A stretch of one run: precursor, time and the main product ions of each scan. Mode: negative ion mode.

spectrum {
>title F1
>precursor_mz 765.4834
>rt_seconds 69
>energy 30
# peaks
ion 765.4872: 1000
}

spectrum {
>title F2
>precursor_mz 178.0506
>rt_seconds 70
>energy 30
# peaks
ion 109.0249: 1000
}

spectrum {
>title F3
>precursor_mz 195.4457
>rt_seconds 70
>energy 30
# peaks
ion 96.9591: 1000
}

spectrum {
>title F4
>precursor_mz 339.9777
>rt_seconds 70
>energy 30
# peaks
ion 61.9894: 1000
ion 80.9684: 200
ion 116.9278: 540
ion 189.9544: 76
ion 215.9377: 81
ion 217.9467: 82
ion 248.9822: 306
ion 249.9767: 570
ion 277.9680: 740
}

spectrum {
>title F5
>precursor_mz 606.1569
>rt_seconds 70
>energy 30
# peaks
ion 196.0611: 760
ion 231.0668: 130
ion 240.0509: 850
ion 246.0766: 304
ion 249.0724: 88
ion 276.0854: 1000
ion 303.0977: 361
}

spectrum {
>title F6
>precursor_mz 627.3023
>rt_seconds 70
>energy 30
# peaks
ion 45.0344: 119
ion 89.0246: 1000
ion 116.9343: 446
ion 117.0189: 637
ion 117.0271: 478
ion 335.2173: 539
ion 600.3911: 721
}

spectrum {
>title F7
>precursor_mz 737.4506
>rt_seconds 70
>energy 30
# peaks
ion 737.4562: 1000
ion 737.5521: 12
}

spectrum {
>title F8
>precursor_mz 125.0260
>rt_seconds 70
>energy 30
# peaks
ion 41.9993: 1000
ion 68.9996: 46
ion 81.9639: 34
ion 97.0283: 55
}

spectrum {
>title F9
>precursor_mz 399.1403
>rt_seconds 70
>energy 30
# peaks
ion 43.0209: 41
ion 61.9859: 75
ion 96.0080: 46
ion 110.0215: 74
ion 112.0415: 184
ion 124.0415: 501
ion 126.0562: 71
ion 137.0306: 55
ion 138.0506: 74
ion 149.9859: 77
ion 155.0707: 39
ion 156.0686: 591
ion 166.0175: 102
ion 175.0094: 42
ion 180.0341: 127
ion 184.0540: 203
ion 190.0579: 43
ion 210.0070: 1000
ion 210.0378: 91
ion 210.0590: 91
ion 212.0586: 103
ion 226.0738: 142
ion 256.0837: 240
ion 321.2414: 113
ion 345.2433: 59
ion 347.2395: 88
ion 363.2482: 30
ion 363.2669: 90
}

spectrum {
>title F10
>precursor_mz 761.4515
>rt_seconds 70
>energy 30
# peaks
ion 761.4569: 1000
}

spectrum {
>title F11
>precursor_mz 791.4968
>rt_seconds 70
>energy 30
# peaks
ion 761.4407: 7
ion 791.5026: 1000
}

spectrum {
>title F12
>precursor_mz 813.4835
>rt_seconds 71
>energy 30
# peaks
ion 739.5035: 13
ion 753.5481: 5
ion 791.4911: 15
ion 791.5228: 6
ion 791.5554: 6
ion 813.4867: 1000
}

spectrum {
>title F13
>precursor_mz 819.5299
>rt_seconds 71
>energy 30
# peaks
ion 813.4924: 6
ion 819.5325: 1000
}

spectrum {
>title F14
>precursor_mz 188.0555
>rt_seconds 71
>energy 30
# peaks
ion 79.9575: 338
ion 109.0166: 227
ion 144.9836: 142
ion 172.9795: 1000
}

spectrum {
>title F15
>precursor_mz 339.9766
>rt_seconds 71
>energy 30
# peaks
ion 61.9873: 202
ion 61.9948: 121
ion 97.0316: 101
ion 98.0250: 102
ion 99.9225: 205
ion 100.9313: 465
ion 109.9330: 323
ion 116.9296: 1000
ion 125.0297: 172
ion 166.9454: 266
ion 188.9660: 212
ion 193.9595: 72
ion 248.9701: 203
ion 248.9870: 162
ion 249.9788: 853
}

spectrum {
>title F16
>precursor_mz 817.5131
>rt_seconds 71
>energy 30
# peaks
ion 817.5140: 1000
ion 817.5978: 6
ion 817.6646: 12
ion 817.7822: 5
}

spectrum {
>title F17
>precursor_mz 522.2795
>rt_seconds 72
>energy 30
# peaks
ion 78.9584: 21
ion 137.0604: 10
ion 143.0340: 74
ion 152.9972: 36
ion 155.0668: 17
ion 161.0470: 30
ion 169.0870: 12
ion 188.1208: 14
ion 226.0168: 8
ion 239.2359: 11
ion 271.2061: 21
ion 315.2022: 16
ion 333.2064: 121
ion 375.2363: 48
ion 375.2977: 10
ion 393.2360: 210
ion 407.2511: 27
ion 520.6264: 7
ion 522.2834: 1000
}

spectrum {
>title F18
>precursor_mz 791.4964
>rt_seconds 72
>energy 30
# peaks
ion 717.5235: 7
ion 771.5142: 9
ion 788.9780: 9
ion 791.5026: 1000
}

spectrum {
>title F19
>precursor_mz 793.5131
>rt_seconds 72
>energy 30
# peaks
ion 791.5065: 7
ion 793.5171: 1000
}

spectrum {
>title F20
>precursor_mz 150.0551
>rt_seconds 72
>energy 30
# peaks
ion 79.9592: 1000
}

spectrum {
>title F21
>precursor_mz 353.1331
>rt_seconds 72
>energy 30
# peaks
ion 41.9976: 44
ion 43.0187: 45
ion 59.0161: 499
ion 65.9988: 1000
ion 92.0479: 131
ion 96.0095: 201
ion 96.9599: 269
ion 97.0283: 202
ion 103.0069: 139
ion 112.0440: 724
ion 136.0052: 319
ion 144.0414: 164
ion 146.0585: 83
ion 147.0421: 83
ion 155.0630: 85
ion 156.0633: 342
ion 174.0573: 406
ion 175.0087: 90
ion 176.0740: 91
ion 317.2164: 122
}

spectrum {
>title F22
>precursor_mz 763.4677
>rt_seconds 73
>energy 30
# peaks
ion 763.4707: 1000
}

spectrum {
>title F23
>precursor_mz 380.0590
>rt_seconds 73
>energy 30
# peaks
ion 97.0322: 73
ion 116.9296: 125
ion 124.0428: 248
ion 130.0153: 170
ion 136.0421: 96
ion 137.0349: 97
ion 139.1155: 58
ion 147.0311: 40
ion 170.0221: 108
ion 172.0382: 65
ion 188.0312: 68
ion 189.9972: 68
ion 196.0567: 475
ion 218.0454: 1000
ion 240.0566: 102
}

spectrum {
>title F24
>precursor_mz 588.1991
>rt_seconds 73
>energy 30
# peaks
ion 148.0111: 282
ion 156.0667: 382
ion 184.0673: 75
ion 199.0596: 52
ion 222.0784: 111
ion 399.1388: 1000
ion 550.3326: 348
}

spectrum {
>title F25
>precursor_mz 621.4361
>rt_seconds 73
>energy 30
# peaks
ion 59.0151: 396
ion 196.0585: 92
ion 240.0490: 34
ion 577.2479: 1000
ion 621.4307: 328
}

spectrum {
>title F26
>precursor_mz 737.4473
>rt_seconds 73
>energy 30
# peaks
ion 735.0973: 8
ion 737.4575: 1000
}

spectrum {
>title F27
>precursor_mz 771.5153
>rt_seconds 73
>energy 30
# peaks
ion 253.2149: 26
ion 307.2516: 6
ion 307.2697: 10
ion 463.2377: 6
ion 517.2769: 8
ion 535.3005: 209
ion 537.7829: 7
ion 730.5683: 8
ion 737.4547: 35
ion 771.5241: 1000
}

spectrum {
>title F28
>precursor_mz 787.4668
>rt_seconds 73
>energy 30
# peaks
ion 535.3002: 21
ion 727.5494: 74
ion 751.5352: 59
ion 771.5363: 17
ion 787.4692: 1000
}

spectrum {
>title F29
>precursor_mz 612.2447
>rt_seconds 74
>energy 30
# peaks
ion 143.0356: 57
ion 156.0662: 1000
ion 161.0428: 46
ion 196.0593: 47
ion 276.0815: 37
}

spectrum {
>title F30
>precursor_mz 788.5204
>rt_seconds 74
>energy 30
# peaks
ion 156.0677: 94
ion 275.2090: 42
ion 714.5381: 67
ion 728.5662: 272
ion 738.5240: 205
ion 750.5400: 621
ion 750.5569: 1000
}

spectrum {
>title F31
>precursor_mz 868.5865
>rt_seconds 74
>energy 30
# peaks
ion 89.0241: 111
ion 117.0194: 714
ion 125.0354: 43
ion 750.5474: 1000
ion 750.5687: 440
ion 780.6082: 68
ion 788.5147: 95
ion 794.5735: 513
ion 794.6290: 137
ion 808.6108: 55
ion 808.6437: 110
ion 818.5583: 69
ion 868.5776: 491
}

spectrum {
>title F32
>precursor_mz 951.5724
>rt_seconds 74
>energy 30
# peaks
ion 863.4821: 31
ion 919.5461: 113
ion 951.5798: 1000
}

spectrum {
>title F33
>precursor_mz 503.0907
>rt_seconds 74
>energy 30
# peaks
ion 112.0406: 31
ion 124.0406: 33
ion 150.0558: 36
ion 196.0600: 1000
ion 240.0487: 199
ion 261.0475: 32
ion 377.2314: 163
ion 377.2512: 86
ion 377.2638: 77
ion 415.1072: 382
ion 421.2658: 354
ion 476.3152: 678
}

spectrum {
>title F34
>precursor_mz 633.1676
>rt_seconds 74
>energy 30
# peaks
ion 59.0133: 51
ion 124.0402: 41
ion 148.0436: 59
ion 196.0618: 1000
ion 240.0517: 805
ion 276.0885: 81
}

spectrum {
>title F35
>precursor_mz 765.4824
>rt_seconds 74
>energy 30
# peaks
ion 765.4840: 1000
}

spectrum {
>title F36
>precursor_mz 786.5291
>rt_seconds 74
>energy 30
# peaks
ion 726.5512: 49
ion 750.5565: 46
ion 765.4893: 1000
ion 786.5261: 172
}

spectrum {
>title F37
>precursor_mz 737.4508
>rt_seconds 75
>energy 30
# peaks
ion 548.3071: 11
ion 735.1105: 9
ion 737.4555: 1000
}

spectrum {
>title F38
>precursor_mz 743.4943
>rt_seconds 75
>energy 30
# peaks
ion 245.0363: 7
ion 253.2156: 11
ion 377.2485: 6
ion 481.2535: 20
ion 507.2734: 48
ion 614.4615: 7
ion 737.4475: 24
ion 743.4997: 1000
}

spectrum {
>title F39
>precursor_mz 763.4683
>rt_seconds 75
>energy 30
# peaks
ion 763.4700: 1000
}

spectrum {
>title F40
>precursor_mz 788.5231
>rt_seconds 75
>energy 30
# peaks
ion 750.5640: 34
ion 763.4708: 1000
ion 788.5294: 127
}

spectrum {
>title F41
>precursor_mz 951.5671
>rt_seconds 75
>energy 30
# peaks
ion 863.4788: 35
ion 919.5491: 92
ion 948.5554: 5
ion 951.5756: 1000
}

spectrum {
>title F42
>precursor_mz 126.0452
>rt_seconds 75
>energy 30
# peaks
ion 41.9995: 1000
ion 43.0032: 230
}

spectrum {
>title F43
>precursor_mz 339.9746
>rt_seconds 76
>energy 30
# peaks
ion 67.0011: 55
ion 75.0074: 115
ion 100.9359: 402
ion 109.9390: 489
ion 116.9288: 541
ion 139.9455: 236
ion 189.9571: 276
ion 194.0516: 93
ion 248.9784: 789
ion 249.9814: 105
ion 250.9629: 317
ion 277.9767: 1000
}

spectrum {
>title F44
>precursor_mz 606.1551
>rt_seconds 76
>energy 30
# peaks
ion 124.0406: 78
ion 196.0603: 893
ion 203.0340: 55
ion 219.0690: 90
ion 231.0616: 73
ion 231.0701: 34
ion 240.0514: 817
ion 241.0719: 50
ion 246.0749: 156
ion 249.0781: 207
ion 273.0884: 127
ion 276.0845: 1000
ion 303.0995: 377
}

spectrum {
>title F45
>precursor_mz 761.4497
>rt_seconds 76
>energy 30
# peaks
ion 761.4543: 1000
ion 761.5199: 15
ion 761.5492: 7
}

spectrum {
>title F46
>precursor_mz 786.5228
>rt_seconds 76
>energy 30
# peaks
ion 179.0556: 50
ion 570.5010: 66
ion 597.4366: 45
ion 726.5538: 175
ion 748.5411: 51
ion 750.5487: 570
ion 750.5782: 114
ion 761.4311: 255
ion 761.4584: 281
ion 786.5300: 1000
}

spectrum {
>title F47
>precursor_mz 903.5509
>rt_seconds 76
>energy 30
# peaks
ion 299.0453: 12
ion 507.2208: 36
ion 547.1992: 7
ion 547.2182: 35
ion 577.2731: 10
ion 700.4863: 5
ion 700.5123: 11
ion 723.5329: 11
ion 763.4432: 31
ion 763.4965: 6
ion 785.4453: 59
ion 871.5710: 18
ion 871.5918: 6
ion 903.5495: 1000
}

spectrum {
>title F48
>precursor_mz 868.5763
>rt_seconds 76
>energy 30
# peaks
ion 89.0244: 95
ion 117.0187: 423
ion 750.5525: 1000
ion 794.5693: 254
ion 794.6695: 33
ion 808.6377: 36
ion 868.5834: 451
}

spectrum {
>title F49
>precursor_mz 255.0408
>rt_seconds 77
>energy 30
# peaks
ion 41.9990: 123
ion 43.0210: 124
ion 59.0200: 146
ion 61.9866: 298
ion 66.0001: 1000
ion 67.0017: 310
ion 75.0111: 164
ion 80.9640: 256
ion 95.9762: 371
ion 99.0291: 566
ion 101.0205: 285
ion 107.9779: 590
ion 131.0379: 542
ion 175.0950: 501
}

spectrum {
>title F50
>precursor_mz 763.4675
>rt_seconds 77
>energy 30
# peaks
ion 763.4697: 1000
}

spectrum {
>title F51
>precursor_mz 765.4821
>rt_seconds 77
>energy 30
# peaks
ion 765.4834: 1000
}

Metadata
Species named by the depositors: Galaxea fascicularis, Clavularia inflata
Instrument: ABI Sciex 6600 TripleTOF
Sample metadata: method: HILIC, negative mode; material: whole coral holobiont; treatment: control (27 °C); time: 72 h; chromatography: HILIC; ACQUITY UPLC BEH Amide (100 x 2.1mm,1.7um)
Study: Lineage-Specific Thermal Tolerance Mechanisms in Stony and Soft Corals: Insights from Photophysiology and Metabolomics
